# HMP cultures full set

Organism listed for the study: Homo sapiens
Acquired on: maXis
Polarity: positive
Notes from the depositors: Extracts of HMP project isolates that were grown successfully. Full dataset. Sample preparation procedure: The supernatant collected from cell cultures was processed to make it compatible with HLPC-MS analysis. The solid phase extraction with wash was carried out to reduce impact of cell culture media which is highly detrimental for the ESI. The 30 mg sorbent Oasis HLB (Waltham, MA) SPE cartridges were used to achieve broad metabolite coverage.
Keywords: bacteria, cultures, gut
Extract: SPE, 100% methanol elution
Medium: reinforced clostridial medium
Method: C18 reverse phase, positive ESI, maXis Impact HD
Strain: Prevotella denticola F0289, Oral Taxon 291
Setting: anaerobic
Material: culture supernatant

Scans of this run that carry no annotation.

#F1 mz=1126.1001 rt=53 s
| m/z | rel. int. |
|---|---|
| 923.0134 | 7 |
| 922.0101 | 39 |
| 677.9819 | 3 |
| 206.1022 | 9 |
| 205.0972 | 89 |
| 189.0745 | 11 |
| 188.0706 | 100 |
| 159.0908 | 3 |
| 147.0642 | 3 |
| 146.0605 | 18 |
| 144.0804 | 4 |
| 143.0734 | 3 |
| 142.0656 | 2 |
| 118.0653 | 4 |

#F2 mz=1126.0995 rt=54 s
| m/z | rel. int. |
|---|---|
| 923.0126 | 6 |
| 922.0085 | 40 |
| 789.9922 | 4 |
| 677.9733 | 3 |
| 206.0999 | 12 |
| 205.0975 | 100 |
| 189.0727 | 11 |
| 188.0705 | 84 |
| 159.0902 | 6 |
| 146.0599 | 10 |
| 144.0807 | 4 |
| 143.0711 | 2 |
| 118.0643 | 2 |

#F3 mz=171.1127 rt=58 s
| m/z | rel. int. |
|---|---|
| 171.1139 | 100 |
| 165.1386 | 11 |
| 162.0094 | 12 |
| 152.0902 | 7 |
| 148.0182 | 7 |
| 126.1083 | 7 |
| 126.0904 | 7 |
| 116.0103 | 10 |
| 115.0613 | 7 |
| 113.9675 | 9 |
| 98.1023 | 10 |
| 96.0678 | 10 |
| 87.0960 | 7 |
| 86.0955 | 10 |

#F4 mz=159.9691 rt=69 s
| m/z | rel. int. |
|---|---|
| 156.9581 | 9 |
| 152.0641 | 11 |
| 150.0530 | 10 |
| 146.9528 | 11 |
| 145.0350 | 9 |
| 144.0793 | 10 |
| 143.0159 | 100 |
| 141.9613 | 10 |
| 139.0109 | 10 |
| 133.9461 | 9 |
| 118.0662 | 10 |
| 115.0182 | 10 |
| 113.9628 | 8 |
| 90.9438 | 9 |

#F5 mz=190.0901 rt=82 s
| m/z | rel. int. |
|---|---|
| 190.0917 | 100 |
| 177.0544 | 18 |
| 176.0421 | 10 |
| 173.0626 | 37 |
| 172.0072 | 34 |
| 166.1086 | 9 |
| 161.0653 | 10 |
| 146.0625 | 19 |
| 117.0756 | 14 |
| 116.0575 | 11 |
| 105.0027 | 12 |
| 101.0419 | 38 |
| 86.0937 | 15 |
| 85.0128 | 9 |

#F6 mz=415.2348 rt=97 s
| m/z | rel. int. |
|---|---|
| 331.7032 | 14 |
| 320.1309 | 18 |
| 317.0946 | 16 |
| 303.0989 | 13 |
| 284.1416 | 22 |
| 273.7368 | 11 |
| 256.1486 | 16 |
| 237.1218 | 27 |
| 219.1109 | 100 |
| 188.0887 | 13 |
| 170.0591 | 22 |
| 159.0868 | 22 |
| 154.0465 | 12 |
| 136.0771 | 12 |

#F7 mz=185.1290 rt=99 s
| m/z | rel. int. |
|---|---|
| 185.1305 | 100 |
| 173.0786 | 13 |
| 167.0532 | 12 |
| 157.1371 | 17 |
| 144.9262 | 11 |
| 140.1083 | 16 |
| 138.0939 | 15 |
| 124.0853 | 12 |
| 118.0445 | 16 |
| 116.9727 | 10 |
| 113.0612 | 10 |
| 112.1116 | 11 |
| 111.1167 | 11 |
| 84.9599 | 14 |

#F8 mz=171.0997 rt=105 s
| m/z | rel. int. |
|---|---|
| 171.1014 | 100 |
| 155.0752 | 6 |
| 148.9633 | 12 |
| 146.9734 | 9 |
| 143.9750 | 5 |
| 142.0930 | 8 |
| 137.0413 | 12 |
| 129.9822 | 7 |
| 124.9572 | 5 |
| 116.0559 | 9 |
| 107.0485 | 12 |
| 85.0651 | 10 |
| 84.9555 | 6 |
| 80.9920 | 9 |

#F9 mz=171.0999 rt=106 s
| m/z | rel. int. |
|---|---|
| 171.0992 | 100 |
| 153.0632 | 3 |
| 143.9966 | 8 |
| 137.0764 | 4 |
| 128.0675 | 4 |

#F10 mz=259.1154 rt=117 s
| m/z | rel. int. |
|---|---|
| 202.1035 | 62 |
| 198.1354 | 62 |
| 197.0197 | 82 |
| 189.0429 | 65 |
| 187.1089 | 94 |
| 185.1352 | 62 |
| 168.0621 | 79 |
| 163.0834 | 59 |
| 153.0635 | 65 |
| 147.1141 | 100 |
| 135.1079 | 71 |
| 127.0976 | 65 |
| 120.0794 | 94 |
| 84.0826 | 59 |

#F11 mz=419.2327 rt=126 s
| m/z | rel. int. |
|---|---|
| 384.2087 | 24 |
| 273.0952 | 27 |
| 245.0957 | 61 |
| 244.1265 | 24 |
| 214.1409 | 27 |
| 197.1010 | 68 |
| 187.1094 | 54 |
| 171.0736 | 46 |
| 155.0823 | 24 |
| 146.0275 | 100 |
| 136.0823 | 25 |
| 129.1044 | 27 |
| 127.0882 | 36 |
| 84.0808 | 30 |

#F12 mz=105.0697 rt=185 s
| m/z | rel. int. |
|---|---|
| 105.0695 | 100 |
| 79.0525 | 15 |

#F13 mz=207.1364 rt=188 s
| m/z | rel. int. |
|---|---|
| 207.1351 | 100 |
| 204.1161 | 11 |
| 196.0158 | 8 |
| 195.1124 | 11 |
| 194.1042 | 11 |
| 186.1041 | 10 |
| 185.1008 | 17 |
| 178.0943 | 7 |
| 178.0515 | 8 |
| 157.0710 | 9 |
| 139.0866 | 7 |
| 137.0923 | 8 |
| 113.9659 | 10 |
| 84.9582 | 11 |

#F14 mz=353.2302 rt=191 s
| m/z | rel. int. |
|---|---|
| 353.2310 | 100 |
| 351.2434 | 14 |
| 351.2141 | 23 |
| 331.1257 | 12 |
| 259.1730 | 19 |
| 252.0769 | 12 |
| 235.1207 | 13 |
| 235.0999 | 13 |
| 233.1884 | 20 |
| 228.0779 | 11 |
| 191.0865 | 17 |
| 179.1180 | 20 |
| 124.0727 | 19 |
| 81.0699 | 14 |

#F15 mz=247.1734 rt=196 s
| m/z | rel. int. |
|---|---|
| 247.1723 | 100 |
| 242.1431 | 11 |
| 219.1246 | 9 |
| 218.1375 | 10 |
| 214.9964 | 9 |
| 146.0249 | 13 |
| 133.1027 | 9 |
| 128.0505 | 9 |
| 127.0760 | 9 |
| 124.0321 | 9 |
| 120.0834 | 11 |
| 100.0222 | 25 |
| 97.0637 | 11 |
| 82.0254 | 11 |

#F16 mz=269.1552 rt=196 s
| m/z | rel. int. |
|---|---|
| 269.1522 | 100 |
| 267.1787 | 19 |
| 256.1161 | 12 |
| 254.1392 | 13 |
| 243.9666 | 11 |
| 223.1460 | 14 |
| 221.1236 | 12 |
| 207.1591 | 12 |
| 197.1283 | 10 |
| 190.9627 | 9 |
| 156.0795 | 10 |
| 141.0926 | 18 |
| 139.0122 | 13 |
| 120.0027 | 9 |

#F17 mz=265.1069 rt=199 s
| m/z | rel. int. |
|---|---|
| 265.1035 | 100 |
| 258.9767 | 9 |
| 241.0699 | 12 |
| 237.1035 | 19 |
| 232.0903 | 13 |
| 227.1407 | 9 |
| 219.1873 | 18 |
| 206.0928 | 10 |
| 201.1382 | 8 |
| 164.0252 | 8 |
| 142.0105 | 10 |
| 133.0652 | 8 |
| 131.0041 | 11 |
| 123.0902 | 10 |

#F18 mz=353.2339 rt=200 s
| m/z | rel. int. |
|---|---|
| 353.2293 | 100 |
| 335.1787 | 10 |
| 334.2044 | 13 |
| 310.1597 | 11 |
| 252.1097 | 17 |
| 248.1873 | 11 |
| 212.1687 | 10 |
| 196.9969 | 11 |
| 179.0682 | 11 |
| 177.0013 | 9 |
| 164.0837 | 20 |
| 154.0309 | 9 |
| 111.1161 | 11 |
| 81.0756 | 9 |

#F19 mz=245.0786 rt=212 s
| m/z | rel. int. |
|---|---|
| 245.0751 | 100 |
| 228.2359 | 8 |
| 226.0949 | 10 |
| 217.1332 | 10 |
| 184.0488 | 8 |
| 184.0276 | 16 |
| 154.0719 | 7 |
| 153.0448 | 11 |
| 151.0334 | 8 |
| 135.1230 | 9 |
| 133.0795 | 10 |
| 120.0827 | 13 |
| 115.9894 | 11 |
| 107.0816 | 14 |

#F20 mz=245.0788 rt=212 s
| m/z | rel. int. |
|---|---|
| 245.0774 | 100 |
| 235.1171 | 5 |
| 217.1359 | 13 |
| 214.0912 | 5 |
| 198.9972 | 4 |
| 189.9819 | 3 |
| 187.0217 | 4 |
| 179.9141 | 5 |
| 154.0681 | 8 |
| 126.0313 | 6 |
| 125.0717 | 6 |
| 120.0798 | 4 |
| 107.0515 | 4 |
| 98.0591 | 12 |

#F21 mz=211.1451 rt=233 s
| m/z | rel. int. |
|---|---|
| 211.1455 | 100 |
| 186.9776 | 4 |
| 183.1476 | 7 |
| 165.0299 | 6 |
| 161.9994 | 8 |
| 156.1627 | 5 |
| 155.0832 | 4 |
| 139.0756 | 4 |
| 138.1206 | 7 |
| 126.1383 | 5 |
| 114.0889 | 5 |
| 86.0943 | 6 |
| 85.0870 | 4 |
| 84.9572 | 3 |

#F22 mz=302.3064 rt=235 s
| m/z | rel. int. |
|---|---|
| 302.3078 | 100 |
| 290.1643 | 10 |
| 286.0008 | 8 |
| 277.1112 | 8 |
| 264.7459 | 9 |
| 259.1725 | 10 |
| 258.2934 | 11 |
| 195.0082 | 14 |
| 192.8877 | 11 |
| 191.1803 | 8 |
| 185.9999 | 8 |
| 181.0489 | 17 |
| 174.0904 | 8 |
| 108.0387 | 8 |

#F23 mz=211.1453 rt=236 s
| m/z | rel. int. |
|---|---|
| 211.1466 | 100 |
| 188.0783 | 5 |
| 186.9406 | 4 |
| 184.1521 | 5 |
| 183.1523 | 10 |
| 155.1546 | 4 |
| 155.0747 | 10 |
| 154.0735 | 12 |
| 150.1226 | 5 |
| 135.1121 | 5 |
| 127.0853 | 8 |
| 110.0628 | 4 |
| 98.0559 | 7 |
| 86.0967 | 12 |

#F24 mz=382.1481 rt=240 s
| m/z | rel. int. |
|---|---|
| 382.1484 | 66 |
| 355.1852 | 9 |
| 337.1485 | 7 |
| 337.1201 | 8 |
| 336.1434 | 6 |
| 335.1452 | 35 |
| 319.0452 | 7 |
| 307.2368 | 6 |
| 214.0479 | 9 |
| 213.0370 | 100 |
| 208.8837 | 7 |
| 124.9909 | 7 |
| 123.1187 | 11 |
| 110.0059 | 9 |

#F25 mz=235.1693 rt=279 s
| m/z | rel. int. |
|---|---|
| 235.1694 | 100 |
| 217.0047 | 5 |
| 213.0240 | 8 |
| 209.1213 | 6 |
| 209.0537 | 6 |
| 203.8732 | 4 |
| 194.0788 | 7 |
| 191.0313 | 5 |
| 188.9857 | 5 |
| 179.1064 | 11 |
| 179.0746 | 4 |
| 167.1854 | 6 |
| 163.0748 | 5 |
| 97.9868 | 6 |

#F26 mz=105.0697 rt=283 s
| m/z | rel. int. |
|---|---|
| 105.0705 | 100 |
| 79.0486 | 11 |

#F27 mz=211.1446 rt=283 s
| m/z | rel. int. |
|---|---|
| 211.1456 | 100 |
| 195.0769 | 5 |
| 183.1505 | 13 |
| 168.1591 | 6 |
| 166.1273 | 6 |
| 155.0875 | 10 |
| 154.0753 | 6 |
| 151.1486 | 6 |
| 109.0664 | 5 |
| 100.0761 | 10 |
| 98.0605 | 13 |
| 95.0522 | 6 |
| 93.0283 | 6 |
| 86.0971 | 8 |

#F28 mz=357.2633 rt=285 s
| m/z | rel. int. |
|---|---|
| 357.2625 | 100 |
| 325.0188 | 10 |
| 311.2171 | 7 |
| 283.0305 | 7 |
| 269.2336 | 10 |
| 268.2256 | 7 |
| 256.2430 | 10 |
| 229.0058 | 11 |
| 219.1765 | 7 |
| 211.2116 | 8 |
| 122.9912 | 7 |
| 107.0875 | 7 |
| 90.0534 | 14 |
| 84.9593 | 9 |

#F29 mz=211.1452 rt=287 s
| m/z | rel. int. |
|---|---|
| 211.1463 | 100 |
| 206.0109 | 5 |
| 186.9828 | 5 |
| 186.9311 | 7 |
| 183.1479 | 6 |
| 183.1315 | 5 |
| 154.0795 | 9 |
| 138.1250 | 8 |
| 131.0052 | 4 |
| 114.0984 | 10 |
| 98.0593 | 12 |
| 95.0798 | 6 |
| 86.0975 | 24 |
| 84.9546 | 8 |

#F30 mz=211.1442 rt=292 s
| m/z | rel. int. |
|---|---|
| 211.1474 | 100 |
| 183.1506 | 7 |
| 155.1631 | 9 |
| 155.0784 | 7 |
| 153.1680 | 6 |
| 142.0191 | 7 |
| 138.1337 | 11 |
| 129.9337 | 5 |
| 125.9874 | 6 |
| 118.9241 | 8 |
| 113.0709 | 6 |
| 108.0801 | 7 |
| 98.0606 | 11 |
| 86.1006 | 7 |

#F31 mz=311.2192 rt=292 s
| m/z | rel. int. |
|---|---|
| 311.2181 | 100 |
| 309.2045 | 13 |
| 307.0745 | 12 |
| 269.1587 | 14 |
| 239.1126 | 20 |
| 221.1418 | 8 |
| 192.0606 | 9 |
| 150.0159 | 8 |
| 149.0250 | 6 |
| 130.9963 | 12 |
| 123.0402 | 11 |
| 85.1018 | 11 |
| 83.0846 | 9 |

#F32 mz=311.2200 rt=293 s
| m/z | rel. int. |
|---|---|
| 311.2201 | 100 |
| 303.1204 | 7 |
| 295.0471 | 11 |
| 231.0240 | 7 |
| 200.0929 | 6 |
| 191.1037 | 11 |

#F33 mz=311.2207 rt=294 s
| m/z | rel. int. |
|---|---|
| 311.2220 | 100 |
| 309.1281 | 8 |
| 307.0718 | 10 |
| 294.0472 | 11 |
| 291.1620 | 6 |
| 281.9776 | 9 |
| 278.1670 | 8 |
| 264.0789 | 7 |
| 234.1251 | 9 |
| 202.0243 | 9 |
| 173.0500 | 9 |
| 154.0787 | 10 |
| 148.9028 | 10 |
| 138.0922 | 6 |

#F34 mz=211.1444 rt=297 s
| m/z | rel. int. |
|---|---|
| 211.1454 | 100 |
| 198.0910 | 8 |
| 195.1143 | 6 |
| 194.1166 | 5 |
| 175.0458 | 6 |
| 155.0868 | 3 |
| 154.0819 | 10 |
| 111.0053 | 4 |
| 110.0577 | 5 |
| 99.0628 | 5 |
| 86.9636 | 5 |
| 86.0964 | 7 |
| 84.9570 | 3 |
| 76.9275 | 5 |

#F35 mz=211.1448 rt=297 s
| m/z | rel. int. |
|---|---|
| 211.1460 | 100 |
| 193.1618 | 5 |
| 185.1836 | 8 |
| 183.1510 | 5 |
| 178.0422 | 5 |
| 168.9723 | 5 |
| 155.1584 | 9 |
| 147.0920 | 5 |
| 140.1453 | 7 |
| 114.0883 | 6 |
| 100.0751 | 6 |
| 98.0611 | 13 |
| 87.0976 | 12 |
| 86.0979 | 37 |

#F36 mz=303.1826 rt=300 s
| m/z | rel. int. |
|---|---|
| 303.1844 | 100 |
| 245.1093 | 8 |
| 238.8906 | 11 |
| 221.0991 | 45 |
| 203.0889 | 17 |
| 177.1962 | 13 |
| 174.0015 | 9 |
| 171.0138 | 34 |
| 155.0228 | 13 |
| 153.0023 | 22 |
| 123.0096 | 11 |
| 121.0207 | 9 |
| 97.1025 | 10 |
| 91.0535 | 14 |

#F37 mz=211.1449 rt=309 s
| m/z | rel. int. |
|---|---|
| 211.1454 | 100 |
| 184.1482 | 5 |
| 182.0528 | 8 |
| 168.1042 | 5 |
| 166.1698 | 6 |
| 166.1214 | 6 |
| 155.1562 | 6 |
| 152.9824 | 7 |
| 139.1282 | 8 |
| 138.1301 | 5 |
| 114.0914 | 6 |
| 98.0584 | 24 |
| 86.0961 | 26 |
| 84.9593 | 8 |

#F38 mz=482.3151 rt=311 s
| m/z | rel. int. |
|---|---|
| 482.3139 | 38 |
| 403.3702 | 4 |
| 402.3520 | 5 |
| 285.2688 | 3 |
| 284.2675 | 19 |
| 283.2648 | 100 |
| 244.0853 | 5 |
| 164.1310 | 3 |
| 109.1011 | 3 |

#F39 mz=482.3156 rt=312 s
| m/z | rel. int. |
|---|---|
| 482.3134 | 45 |
| 402.3503 | 6 |
| 284.2654 | 14 |
| 283.2639 | 100 |
| 244.0827 | 3 |
| 200.0623 | 4 |
| 104.1077 | 3 |

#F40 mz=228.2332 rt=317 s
| m/z | rel. int. |
|---|---|
| 228.2341 | 100 |
| 219.0181 | 12 |
| 201.1878 | 11 |
| 184.9875 | 9 |
| 182.1498 | 18 |
| 181.0990 | 20 |
| 165.0902 | 12 |
| 144.9586 | 12 |
| 135.0782 | 13 |
| 125.0698 | 14 |
| 114.0934 | 19 |
| 86.0664 | 22 |
| 86.0510 | 16 |
| 84.0382 | 10 |

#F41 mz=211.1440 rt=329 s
| m/z | rel. int. |
|---|---|
| 211.1459 | 100 |
| 204.0617 | 4 |
| 192.0945 | 8 |
| 183.1501 | 8 |
| 182.1145 | 7 |
| 180.0089 | 14 |
| 155.1554 | 7 |
| 154.0749 | 7 |
| 131.9243 | 8 |
| 114.0899 | 11 |
| 114.0774 | 9 |
| 98.0742 | 7 |
| 98.0593 | 7 |
| 86.0959 | 8 |

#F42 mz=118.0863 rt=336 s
| m/z | rel. int. |
|---|---|
| 118.0869 | 100 |
| 75.9363 | 10 |

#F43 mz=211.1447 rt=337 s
| m/z | rel. int. |
|---|---|
| 211.1456 | 100 |
| 195.1226 | 4 |
| 187.0692 | 7 |
| 168.1407 | 3 |
| 154.0758 | 4 |
| 153.0660 | 4 |
| 127.0843 | 2 |
| 126.0756 | 5 |
| 110.0546 | 7 |
| 98.9810 | 5 |
| 98.0614 | 5 |
| 93.0678 | 4 |
| 86.0988 | 15 |

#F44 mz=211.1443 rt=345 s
| m/z | rel. int. |
|---|---|
| 211.1457 | 100 |
| 194.1170 | 6 |
| 193.1291 | 5 |
| 187.0761 | 5 |
| 183.1487 | 13 |
| 161.9010 | 4 |
| 157.0773 | 6 |
| 156.0683 | 4 |
| 154.0743 | 4 |
| 139.1250 | 4 |
| 98.0664 | 6 |
| 86.0965 | 10 |

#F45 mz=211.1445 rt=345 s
| m/z | rel. int. |
|---|---|
| 211.1464 | 100 |
| 201.9236 | 5 |
| 183.1506 | 5 |
| 183.1184 | 6 |
| 154.0640 | 5 |
| 97.9874 | 6 |

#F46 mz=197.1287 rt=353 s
| m/z | rel. int. |
|---|---|
| 197.1297 | 100 |
| 190.9882 | 8 |
| 173.0802 | 12 |
| 173.0579 | 7 |
| 169.1283 | 11 |
| 153.0616 | 10 |
| 149.0134 | 6 |
| 138.0743 | 9 |
| 138.0395 | 6 |
| 135.0920 | 6 |
| 109.0609 | 7 |
| 98.0545 | 18 |
| 96.0570 | 6 |
| 74.9311 | 6 |

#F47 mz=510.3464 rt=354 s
| m/z | rel. int. |
|---|---|
| 510.3445 | 38 |
| 430.3952 | 5 |
| 313.2990 | 4 |
| 312.2981 | 15 |
| 311.2943 | 100 |
| 244.0857 | 5 |
| 164.1241 | 4 |
| 97.1045 | 3 |
| 85.1024 | 3 |

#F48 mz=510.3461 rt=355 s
| m/z | rel. int. |
|---|---|
| 510.3459 | 71 |
| 490.4243 | 3 |
| 438.4810 | 4 |
| 430.3882 | 5 |
| 414.1126 | 3 |
| 396.9127 | 3 |
| 379.1823 | 3 |
| 313.3008 | 3 |
| 312.2990 | 25 |
| 311.2932 | 100 |
| 244.0827 | 7 |
| 183.1564 | 3 |
| 145.0410 | 4 |
| 136.9326 | 3 |

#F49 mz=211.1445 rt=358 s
| m/z | rel. int. |
|---|---|
| 211.1463 | 100 |
| 183.1467 | 6 |
| 183.0025 | 3 |
| 174.9589 | 4 |
| 170.9353 | 4 |
| 168.0327 | 4 |
| 155.1558 | 5 |
| 154.0773 | 4 |
| 152.0805 | 3 |
| 140.0524 | 4 |
| 114.0906 | 11 |
| 113.0315 | 3 |
| 104.0280 | 6 |
| 86.0975 | 16 |

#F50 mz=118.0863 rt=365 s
| m/z | rel. int. |
|---|---|
| 118.0857 | 100 |
| 94.9437 | 16 |

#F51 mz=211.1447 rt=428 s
| m/z | rel. int. |
|---|---|
| 211.1472 | 100 |
| 185.1675 | 8 |
| 184.1548 | 8 |
| 183.1357 | 6 |
| 181.1326 | 7 |
| 167.0859 | 8 |
| 154.0608 | 9 |
| 138.1244 | 5 |
| 86.0964 | 14 |

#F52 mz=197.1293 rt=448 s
| m/z | rel. int. |
|---|---|
| 197.1329 | 100 |
| 190.9884 | 8 |
| 170.0356 | 5 |
| 169.1312 | 10 |
| 159.9694 | 11 |
| 154.0817 | 18 |
| 140.0055 | 13 |
| 131.9600 | 8 |
| 100.0753 | 8 |

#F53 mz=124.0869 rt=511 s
| m/z | rel. int. |
|---|---|
| 124.0890 | 100 |
| 115.9660 | 8 |
| 106.0710 | 33 |
| 84.0417 | 3 |

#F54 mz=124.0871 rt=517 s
| m/z | rel. int. |
|---|---|
| 124.0882 | 100 |
| 124.0486 | 6 |
| 123.9510 | 6 |
| 123.0894 | 17 |

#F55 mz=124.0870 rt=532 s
| m/z | rel. int. |
|---|---|
| 124.0868 | 100 |
| 106.0721 | 9 |

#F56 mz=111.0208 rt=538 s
| m/z | rel. int. |
|---|---|
| 109.0185 | 9 |
| 107.0111 | 8 |
| 106.0154 | 58 |
| 98.0078 | 13 |
| 97.0091 | 100 |
| 88.0060 | 28 |
| 78.9985 | 16 |

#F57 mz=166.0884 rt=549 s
| m/z | rel. int. |
|---|---|
| 166.0918 | 47 |
| 147.1181 | 9 |
| 140.1170 | 9 |
| 139.1258 | 10 |
| 125.0710 | 12 |
| 124.0884 | 5 |
| 124.0620 | 8 |
| 121.0841 | 12 |
| 120.0810 | 100 |
| 80.9560 | 8 |

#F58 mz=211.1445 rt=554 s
| m/z | rel. int. |
|---|---|
| 211.1463 | 100 |
| 198.1175 | 6 |
| 183.1418 | 7 |
| 155.1562 | 8 |
| 155.0754 | 4 |
| 154.0714 | 11 |
| 139.1118 | 5 |
| 135.0712 | 5 |
| 123.1174 | 3 |
| 123.0818 | 6 |
| 98.0551 | 4 |
| 86.0975 | 17 |

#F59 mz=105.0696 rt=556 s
| m/z | rel. int. |
|---|---|
| 105.0701 | 100 |
| 103.0547 | 11 |

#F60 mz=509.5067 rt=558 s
| m/z | rel. int. |
|---|---|
| 509.5073 | 56 |
| 310.3073 | 7 |
| 299.3052 | 32 |
| 284.8132 | 6 |
| 283.2819 | 12 |
| 282.2801 | 71 |
| 281.2994 | 36 |
| 272.2776 | 9 |
| 271.2769 | 53 |
| 255.2476 | 10 |
| 254.2485 | 100 |
| 253.2642 | 41 |
| 243.2374 | 9 |
| 226.2163 | 13 |

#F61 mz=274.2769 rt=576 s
| m/z | rel. int. |
|---|---|
| 274.2730 | 100 |
| 256.2603 | 14 |
| 227.0164 | 5 |
| 153.9549 | 8 |
| 107.9675 | 9 |
| 88.0739 | 18 |

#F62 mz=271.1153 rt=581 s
| m/z | rel. int. |
|---|---|
| 271.1138 | 100 |
| 196.9542 | 9 |
| 184.8887 | 8 |
| 173.0106 | 10 |
| 159.1902 | 5 |
| 151.1459 | 11 |

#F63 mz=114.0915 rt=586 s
| m/z | rel. int. |
|---|---|
| 114.0912 | 100 |
| 114.0659 | 9 |
| 113.9310 | 5 |
| 113.1084 | 15 |
| 113.0325 | 4 |

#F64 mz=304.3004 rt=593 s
| m/z | rel. int. |
|---|---|
| 304.3026 | 100 |
| 302.3102 | 11 |
| 302.2153 | 7 |
| 302.1576 | 6 |
| 273.0990 | 6 |
| 261.2319 | 6 |
| 238.0588 | 7 |
| 235.1392 | 6 |
| 212.2369 | 19 |
| 136.0998 | 6 |
| 91.0556 | 22 |
| 90.9778 | 8 |
| 82.9382 | 6 |
| 80.9477 | 5 |

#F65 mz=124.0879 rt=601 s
| m/z | rel. int. |
|---|---|
| 124.0885 | 100 |
| 121.9671 | 8 |
| 105.9342 | 7 |
| 99.9494 | 7 |
| 83.0603 | 9 |
